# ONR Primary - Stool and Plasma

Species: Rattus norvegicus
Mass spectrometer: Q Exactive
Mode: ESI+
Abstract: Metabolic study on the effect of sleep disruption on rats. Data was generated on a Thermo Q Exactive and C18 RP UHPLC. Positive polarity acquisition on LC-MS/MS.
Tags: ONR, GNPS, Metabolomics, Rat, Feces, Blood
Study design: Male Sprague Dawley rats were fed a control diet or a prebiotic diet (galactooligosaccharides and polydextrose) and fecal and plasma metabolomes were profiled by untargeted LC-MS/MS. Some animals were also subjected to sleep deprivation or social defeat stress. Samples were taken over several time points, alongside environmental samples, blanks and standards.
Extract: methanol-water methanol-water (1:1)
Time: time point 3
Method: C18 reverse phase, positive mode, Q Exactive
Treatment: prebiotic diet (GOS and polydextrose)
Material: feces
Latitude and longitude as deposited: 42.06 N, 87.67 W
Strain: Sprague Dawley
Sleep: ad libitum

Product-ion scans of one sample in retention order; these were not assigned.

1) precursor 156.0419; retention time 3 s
72.9377 | 4197; 73.9382 | 187; 74.0971 | 1549; 90.9482 | 1490; 102.0527 | 150; 108.9586 | 382; 113.9639 | 5474; 114.9647 | 264; 115.9641 | 354; 128.9518 | 190; 130.0629 | 1282; 131.9742 | 3586; 132.9584 | 179; 132.9770 | 164; 133.9743 | 287; 146.9620 | 182; 156.0420 | 10000

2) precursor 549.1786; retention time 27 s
84.0814 | 613; 86.0970 | 434; 129.1025 | 1702; 131.0695 | 597; 132.1021 | 920; 138.0553 | 1183; 183.0863 | 710; 214.2152 | 536; 269.7263 | 486; 338.3109 | 510; 360.1104 | 475; 484.5013 | 510; 549.1777 | 10000

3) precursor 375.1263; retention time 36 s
70.0658 | 340; 84.0814 | 446; 86.0969 | 1035; 87.0557 | 411; 96.0948 | 354; 110.0715 | 1238; 129.1026 | 654; 132.0764 | 606; 183.1143 | 372; 226.0818 | 455; 284.9664 | 349; 314.1728 | 418; 331.2112 | 380; 375.1259 | 10000

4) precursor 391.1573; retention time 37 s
70.0659 | 574; 72.0814 | 611; 84.0815 | 753; 86.0969 | 1396; 129.1023 | 773; 147.0763 | 860; 149.0233 | 1565; 175.1217 | 565; 229.1900 | 585; 246.2861 | 581; 391.1579 | 10000

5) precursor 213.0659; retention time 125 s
70.0660 | 1411; 72.0813 | 1467; 84.0813 | 877; 84.9599 | 627; 86.0968 | 1375; 88.0764 | 767; 131.1752 | 676; 141.1023 | 910; 169.0965 | 733; 213.0659 | 10000

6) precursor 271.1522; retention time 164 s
57.0344 | 403; 84.0810 | 919; 86.0970 | 493; 117.0706 | 790; 126.0912 | 549; 135.1174 | 484; 155.0855 | 501; 159.0801 | 1425; 163.0761 | 581; 187.0749 | 978; 193.0682 | 651; 205.0867 | 603; 253.1949 | 855; 266.1819 | 498; 271.1510 | 10000

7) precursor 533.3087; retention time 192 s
57.0613 | 482; 70.0657 | 709; 72.0817 | 909; 86.0970 | 1320; 129.1020 | 806; 149.0654 | 546; 225.8052 | 598; 533.3097 | 10000

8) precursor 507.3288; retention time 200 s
60.9806 | 403; 70.0657 | 1077; 84.0813 | 626; 86.0971 | 1302; 246.8323 | 543; 507.3286 | 10000

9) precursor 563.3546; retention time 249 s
72.0815 | 529; 100.0759 | 763; 129.1026 | 535; 140.0687 | 975; 273.7162 | 502; 355.2416 | 582; 545.3441 | 629; 563.3588 | 10000

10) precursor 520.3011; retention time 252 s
84.0813 | 2051; 110.9272 | 839; 129.1026 | 1488; 130.0858 | 1373; 145.1014 | 1621; 147.1133 | 1667; 209.9422 | 1107; 309.2583 | 1202; 520.3071 | 10000

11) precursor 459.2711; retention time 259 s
81.0705 | 886; 93.0705 | 732; 95.0860 | 960; 105.0698 | 510; 107.0861 | 836; 109.1013 | 1015; 119.0854 | 721; 121.1012 | 536; 133.1014 | 735; 135.1172 | 442; 145.1014 | 749; 159.1164 | 967; 161.0960 | 611; 161.1326 | 603; 169.1014 | 497; 180.1011 | 493; 202.0839 | 1041; 329.1734 | 853; 329.2474 | 439; 441.2512 | 453; 441.3033 | 583; 459.2690 | 10000

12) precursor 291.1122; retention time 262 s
166.0862 | 103; 183.0680 | 123; 289.0968 | 10000; 291.1125 | 7539
